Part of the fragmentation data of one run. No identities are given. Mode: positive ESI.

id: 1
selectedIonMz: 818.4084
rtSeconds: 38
Mz: [415.2127,432.2379,818.4121,387.1805,404.2052,119.0865,281.1399,135.0814,267.1243]
ab: [1000,540,374,280,162,103,49,27,22]

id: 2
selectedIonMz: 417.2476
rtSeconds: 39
Mz: [119.0858,120.0891,121.0924,135.0794,136.0846,283.1441,91.0547,133.0642,107.0848,282.1429,137.0874,297.1235,399.2082]
ab: [1000,661,174,90,69,35,26,24,24,24,23,22,20]

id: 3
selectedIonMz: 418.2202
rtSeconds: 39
Mz: [418.2171,119.0854,120.0890,121.0918,135.0806,401.2057,136.0826,122.0958,118.0726,284.1449,267.1165,133.0657,249.1086,283.1410,107.0897,91.0548,298.1243,383.2109,400.2093,297.1254,201.1157,327.1685,137.0839]
ab: [1000,384,341,93,50,43,40,23,21,19,17,16,15,14,13,13,12,11,11,9,9,9,8]

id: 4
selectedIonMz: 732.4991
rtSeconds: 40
Mz: [318.3006,454.1705,732.5035,453.1693]
ab: [1000,182,123,120]

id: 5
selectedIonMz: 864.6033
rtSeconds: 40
Mz: [415.2104,864.6063,417.2113,416.2111,453.1657,434.2363,433.2415,432.2238,119.0856,431.2107,433.2022,450.1733,432.2509,133.0670,417.2282,450.1514,398.2364,297.1449,454.1632,416.2343,120.0911,450.2627,450.2957,417.2510,415.2332,861.7983,454.1759,449.2465,448.2449,298.1323,297.1218]
ab: [1000,769,741,707,657,629,601,569,421,294,272,240,235,210,193,180,151,130,121,116,83,80,80,77,58,55,40,40,40,33,33]

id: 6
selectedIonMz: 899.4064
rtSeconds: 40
Mz: [453.1686,485.1862,513.1810]
ab: [1000,500,29]

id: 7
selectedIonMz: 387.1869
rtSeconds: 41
Mz: [387.1906,331.1318,175.0154,105.0704,275.0686,231.0807,121.0652,227.0478,133.0661]
ab: [1000,776,250,152,59,42,30,22,17]

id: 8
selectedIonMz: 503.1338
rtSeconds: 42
Mz: [503.1350,88.1134,89.1166,415.2098,437.2010,119.0853,416.2245]
ab: [1000,476,110,37,21,17,10]

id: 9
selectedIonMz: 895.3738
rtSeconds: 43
Mz: [481.1622,453.1679,895.3645,455.1865,437.2013,480.1674,479.1711,454.1704,455.1614]
ab: [1000,637,317,54,43,41,34,32,27]

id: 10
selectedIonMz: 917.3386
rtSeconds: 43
Mz: [503.1360,917.3375,453.1675]
ab: [1000,337,205]

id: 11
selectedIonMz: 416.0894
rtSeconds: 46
Mz: [119.0860,120.0892,135.0806,136.0844,282.1421,281.1391,133.0652,398.2025,107.0863,91.0553,296.1196,134.0675,117.0705]
ab: [1000,604,167,90,66,45,44,37,36,27,26,24,22]

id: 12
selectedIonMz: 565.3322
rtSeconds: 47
Mz: [565.3297,509.2151,59.0639,529.0887,461.1829,451.1595,563.5598,451.1784,363.9477]
ab: [1000,202,46,24,20,19,10,7,6]

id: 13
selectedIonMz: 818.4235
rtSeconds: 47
Mz: [387.1927,415.2113,818.4221,404.2182,432.2392,331.1303,801.4014,119.0858,281.1379,633.5829]
ab: [1000,525,423,251,195,121,56,53,31,20]

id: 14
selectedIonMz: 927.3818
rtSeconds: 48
Mz: [513.1788,927.3784,867.3580,453.1582,513.1209,379.1056,437.1924]
ab: [1000,764,612,221,71,22,20]

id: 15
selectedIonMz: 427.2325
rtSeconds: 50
Mz: [427.2365,59.0631,410.3245,230.2489,391.2752,177.1045,119.0889]
ab: [1000,199,67,31,21,17,6]

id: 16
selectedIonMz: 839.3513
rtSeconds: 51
Mz: [453.1670,425.1416,839.3629,455.1678,454.1688,424.1577,423.1486]
ab: [1000,580,443,99,64,51,31]

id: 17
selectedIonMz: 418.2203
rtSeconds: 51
Mz: [418.2189,119.0855,120.0893,401.2029,121.0922,345.1348,133.0654,249.1153,135.0784,237.1650,137.0890,267.1230,136.0831,344.1346,134.0719,284.1510,283.1444,282.1471,108.0913,107.0866,231.0995,122.1006,148.0795,285.1089,401.2550,401.3387,147.0564,383.2958,92.0589,359.1795,145.1068,129.0537,99.0477,400.2147,383.1887,69.0340]
ab: [1000,401,354,153,110,92,67,52,51,48,43,43,43,35,29,24,24,19,16,16,14,13,12,12,12,12,11,11,11,11,10,10,9,9,8,8]

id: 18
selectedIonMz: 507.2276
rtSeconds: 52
Mz: [451.1680,395.1052,433.1556,387.1903,331.1295,377.0887,331.1510,111.0927,117.0082,175.0176,460.4155,447.2040]
ab: [1000,186,125,97,94,64,53,40,30,22,21,20]

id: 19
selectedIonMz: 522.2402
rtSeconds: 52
Mz: [449.1500,393.0853,522.2418,505.2183,337.0210,505.2382,260.9937,385.1643,460.1650,279.1546,466.1758,265.1064]
ab: [1000,370,285,142,87,82,54,46,27,24,22,21]

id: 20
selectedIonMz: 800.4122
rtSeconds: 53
Mz: [415.2144,800.4203,369.1868,432.2353,386.2047,119.0871,313.1196,281.1386,399.2002,414.2363,135.0812,397.2103,385.2089,251.1255,313.1345,369.2157,133.0648,281.1299]
ab: [1000,489,304,304,240,76,74,70,58,50,43,36,35,25,24,21,21,21]

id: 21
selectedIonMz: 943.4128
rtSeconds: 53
Mz: [529.2096,943.4162,473.1449,437.1957,529.1072]
ab: [1000,879,669,228,20]

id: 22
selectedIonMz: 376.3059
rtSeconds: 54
Mz: [376.3082,135.1189,191.1777,151.0956,314.2747,153.1270,209.1912,253.2166,341.2744,95.0873,109.1031,256.9659,191.1915,359.2954,149.1344,89.0594,358.2701,121.0983,83.0842,119.0842,133.0847,107.0906,359.2026,359.2214,341.2104,131.0789,88.1140,133.1070,285.2118,107.0837,341.3071,81.0736,291.1909,67.0566,57.0743,125.0906]
ab: [1000,341,312,247,229,184,183,158,152,120,117,83,77,76,73,69,57,47,42,40,38,38,38,38,37,30,25,23,22,21,18,18,17,16,15,15]

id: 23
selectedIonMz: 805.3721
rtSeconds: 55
Mz: [437.1913,805.3727,391.1905,407.1883,391.1675,421.2099,453.1771]
ab: [1000,483,140,72,57,56,43]

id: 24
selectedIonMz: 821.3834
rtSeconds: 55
Mz: [437.1928,407.1823,821.3864,453.1682,407.1368,479.2436]
ab: [1000,814,496,174,40,20]

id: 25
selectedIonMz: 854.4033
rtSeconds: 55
Mz: [438.1995,439.1994,440.2048,437.1917,439.1571,453.1688,456.1814,455.1607,318.2974,455.1827,454.1629,456.2126,837.4058,818.3553,456.1599,456.2624,440.2426]
ab: [1000,938,569,504,115,111,104,102,93,89,83,47,38,38,28,28,28]

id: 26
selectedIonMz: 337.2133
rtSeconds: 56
Mz: [337.2112,59.0626,133.0657,187.1118,159.1161,319.2706,279.1004,119.0850,105.0726,235.1808,301.2233,295.1472,161.1303,169.1036,236.1450,216.9444,69.0745]
ab: [1000,245,104,38,38,30,26,24,16,16,14,13,13,10,8,8,7]

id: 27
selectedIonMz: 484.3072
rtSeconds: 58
Mz: [484.3029,88.1134,467.3636,327.2047,133.0867,327.1928,89.0618,449.3309,100.1129]
ab: [1000,319,44,18,15,12,8,7,7]

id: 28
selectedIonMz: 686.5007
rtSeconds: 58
Mz: [230.2465,686.5020,274.2707,272.2588,408.1930,318.2920,407.1830,318.3052,290.2741,408.1742]
ab: [1000,983,150,88,85,73,71,59,36,21]

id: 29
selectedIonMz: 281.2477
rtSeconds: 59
Mz: [133.0646,151.0282,150.0262,281.2476,149.0224,207.0917,135.0800,263.2398,105.0692,107.0847,206.0894,205.0831,245.2309,263.1429,95.0856,122.0316,91.0532,253.2555,69.0336,123.0336,113.0971,69.0710,109.1014,151.0812,198.1269,57.0726,235.2522,161.1317,79.0563,133.1030,147.1169,83.0865,67.0552,97.0996,85.0651,103.0550]
ab: [1000,917,694,516,495,203,151,124,110,106,89,64,60,57,57,56,54,54,53,51,42,41,40,40,37,36,36,35,33,32,32,31,29,28,28,27]

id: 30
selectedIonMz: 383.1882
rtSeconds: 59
Mz: [301.1379,366.2922,301.1550,365.3027,119.0880,233.1207,133.0637,187.1091,81.0718,366.2719,249.1055,322.9861,157.1006,231.1085,169.0833,89.0624,149.1366,131.0839,262.9792,104.9904,231.0951,151.1472,133.0864]
ab: [1000,955,477,373,279,263,212,192,162,115,99,84,78,71,61,59,57,54,51,48,48,38,36]

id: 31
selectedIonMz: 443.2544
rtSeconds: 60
Mz: [443.2549,59.0626,426.2159,119.0862,398.2000,318.2993,147.1146,135.0804,263.1270,264.1340,397.3076,133.0661,320.3168,360.9568,120.0878,147.0643,129.0612,163.1187,361.1512,338.9970,107.0848,426.2505,397.1999,85.0280,88.1134]
ab: [1000,223,67,64,54,49,30,30,28,23,23,21,20,16,15,14,13,11,11,10,9,9,8,8,5]

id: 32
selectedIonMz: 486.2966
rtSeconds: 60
Mz: [486.2944,88.1130,469.2558,469.3502,469.2279,102.1266,173.1319,59.0633,329.1988,119.0838,173.1421,133.0848,317.1707,131.0842,469.1987,203.0951,135.0752,71.0601,133.0742,119.0949]
ab: [1000,217,156,89,49,40,37,24,19,19,17,15,14,14,11,11,11,10,9,9]

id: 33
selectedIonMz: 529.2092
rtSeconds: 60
Mz: [473.1443,529.2070,512.3767,371.2419,372.2352,512.4018,133.0835,409.1821,388.2695,469.1551,409.1638,372.2271,468.8418,89.0582]
ab: [1000,597,107,71,69,67,66,37,36,32,30,28,24,21]

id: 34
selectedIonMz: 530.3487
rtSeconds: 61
Mz: [530.3463,474.1442,88.1137,473.1594,410.1871,274.2784,327.2133,74.0985,513.2617,133.0848,351.1255,373.2420,132.1364,263.1268,89.0639,410.1502,328.1970]
ab: [1000,304,109,80,67,42,40,37,33,30,27,21,21,18,10,7,7]

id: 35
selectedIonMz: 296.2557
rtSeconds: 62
Mz: [296.2568,149.0235,279.1594,205.0862,121.0285]
ab: [1000,973,196,157,27]

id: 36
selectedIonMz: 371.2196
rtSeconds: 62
Mz: [268.2634,315.1349,59.0628,185.1323,157.1014,175.0180,119.0871,354.1774,275.2721,259.0728,145.0998,159.1146,221.1466,275.2935,203.1043,203.1393,173.1339,133.0629,221.1652,261.1014,353.2162,289.1788,142.0826,353.1971,81.0688,280.1098]
ab: [1000,379,350,285,279,155,150,136,124,122,109,104,102,101,87,70,70,53,51,49,43,39,36,29,27,25]

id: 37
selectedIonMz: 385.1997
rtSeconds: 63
Mz: [133.0644,251.1263,235.1361,367.1905,217.1182,105.0686,289.9366,368.1917,303.1534,301.1415]
ab: [1000,443,276,188,90,48,37,33,30,30]

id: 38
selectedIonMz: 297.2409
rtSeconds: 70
Mz: [149.0223,150.0260,280.1627,279.2325,206.0882,205.0849,261.2190,133.0651,279.1571,57.0730,121.0285,280.2320,243.2169,122.0335,121.0984,212.1386]
ab: [1000,932,508,229,211,111,49,43,41,41,37,22,21,20,20,20]

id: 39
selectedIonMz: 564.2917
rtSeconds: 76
Mz: [413.1921,547.2639,503.1838,133.0643,279.1247,119.0846,519.2385,521.2036,491.1655,367.1905,395.1788,504.2155,521.2209,547.3170,395.1940,129.0528,423.2291,547.2156,547.3500,449.1975,430.2619,105.0748,414.2697]
ab: [1000,595,485,432,320,107,89,81,58,55,52,47,42,41,40,36,27,24,24,22,22,21,21]

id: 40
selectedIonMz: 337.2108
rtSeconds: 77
Mz: [59.0633,337.2121,159.1140,279.0934,301.1478,133.0644,119.0902,187.1101,219.0789,319.2155,277.2249]
ab: [1000,999,71,61,48,47,45,44,34,25,23]

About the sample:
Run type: pooled QC
Dataset: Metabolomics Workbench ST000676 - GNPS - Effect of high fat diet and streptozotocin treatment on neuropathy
